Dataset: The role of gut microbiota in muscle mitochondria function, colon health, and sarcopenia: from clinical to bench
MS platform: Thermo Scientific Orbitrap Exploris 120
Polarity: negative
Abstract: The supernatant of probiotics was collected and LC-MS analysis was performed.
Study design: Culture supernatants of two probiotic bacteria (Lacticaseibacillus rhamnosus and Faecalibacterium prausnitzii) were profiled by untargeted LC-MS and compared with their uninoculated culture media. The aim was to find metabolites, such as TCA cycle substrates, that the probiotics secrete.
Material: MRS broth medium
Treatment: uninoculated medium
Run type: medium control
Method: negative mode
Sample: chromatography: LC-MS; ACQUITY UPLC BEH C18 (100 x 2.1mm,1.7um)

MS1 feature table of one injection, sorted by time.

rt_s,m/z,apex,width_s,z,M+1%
49,159.1,1.7e6,4,-,-
49,157.1,1.0e6,4,-,-
49,220.1,8.9e5,4,-,-
49,128.1,8.5e5,9,-,-
49,256.1,7.3e5,16,-,-
49,676.4,6.5e5,5,-,-
49,382.2,4.9e5,5,-,-
49,262.1,3.8e5,4,-,-
49,315.1,3.2e5,9,-,-
49,468.2,2.6e5,5,-,-
49,81.0,2.2e5,7,-,-
49,72.0,2.2e5,12,-,-
49,256.2,2.1e5,7,-,-
49,327.2,1.6e5,6,-,-
49,269.1,1.8e6,9,-,-
49,127.1,1.1e6,5,-,-
49,282.1,7.8e5,7,-,-
49,717.4,6.9e5,6,-,-
49,294.1,6.5e5,10,-,-
49,265.1,3.9e5,11,-,-
49,633.4,3.4e5,4,1,28
49,308.1,3.1e5,5,-,-
49,396.2,2.1e5,7,-,-
49,321.1,1.3e5,13,-,-
49,134.1,9.6e4,4,-,-
50,229.1,1.2e6,9,-,-
50,760.4,1.1e6,6,-,-
50,152.0,4.9e5,7,-,-
50,232.0,4.9e5,5,-,-
50,231.2,3.5e5,11,-,-
50,390.2,3.4e5,5,-,-
50,370.2,2.5e5,9,-,-
50,412.2,1.9e5,7,-,-
50,753.4,1.7e5,5,-,-
50,427.2,1.0e5,7,-,-
50,146.0,9.6e4,14,-,-
51,223.1,3.0e5,8,-,-
51,154.0,1.1e6,6,-,-
51,263.1,9.3e5,5,-,-
52,242.5,6.1e5,10,-,-
52,720.4,3.3e5,8,-,-
52,381.1,1.5e5,3,-,-
52,372.2,1.0e5,9,-,-
53,270.1,9.2e5,8,-,-
53,498.3,3.2e5,12,-,-
53,395.1,3.1e5,5,-,-
53,362.1,1.5e5,6,-,-
53,780.4,1.4e5,6,-,-
53,217.0,1.3e6,5,1,12
53,737.4,1.1e6,9,1,38
53,297.1,7.3e5,4,-,-
53,853.4,3.7e5,4,1,57
53,340.1,3.3e5,9,-,-
53,435.2,2.8e5,3,-,-
53,797.4,1.4e5,4,-,-
54,283.1,1.1e6,4,-,-
54,293.1,9.1e5,3,-,-
54,206.1,7.7e5,13,-,-
54,897.5,7.2e5,4,1,45
54,357.1,4.9e5,3,-,-
54,507.2,4.8e5,4,1,35
54,371.2,4.7e5,11,-,-
54,338.1,4.0e5,3,-,-
54,253.0,3.3e5,4,-,-
54,410.2,3.3e5,3,-,-
54,813.4,3.0e5,4,-,-
54,328.1,2.6e5,3,-,-
54,677.4,2.2e5,5,-,-
54,349.1,1.7e5,5,-,-
54,369.1,1.0e5,8,-,-
54,332.1,7.7e4,5,-,-
55,281.2,9.1e5,12,-,-
55,151.1,7.6e5,5,-,-
55,761.4,4.6e5,11,1,35
55,288.1,2.5e5,6,-,-
55,941.5,2.5e5,3,-,-
55,773.4,2.0e5,5,-,-
55,432.2,1.9e5,4,-,-
55,416.2,1.1e5,7,-,-
55,346.1,1.1e5,17,-,-
55,221.1,1.8e6,9,-,-
55,199.1,7.9e5,11,-,-
55,804.4,7.7e5,9,1,44
55,857.4,5.1e5,5,1,58
55,467.2,3.4e5,5,-,-
55,356.1,3.2e5,6,-,-
55,385.1,1.4e5,3,-,-
55,397.1,1.3e5,7,-,-
56,80.0,9.6e5,7,-,-
56,93.0,6.3e5,6,-,-
56,178.0,5.4e5,4,-,-
56,901.4,3.0e5,4,1,46
56,817.4,1.9e5,3,-,-
56,953.5,9.1e4,5,-,-
57,196.1,1.6e6,10,-,-
57,848.5,5.4e5,8,1,48
57,764.4,3.4e5,7,-,-
57,781.4,6.2e5,9,1,53
57,136.0,5.1e5,7,-,-
57,104.0,3.4e5,5,-,-
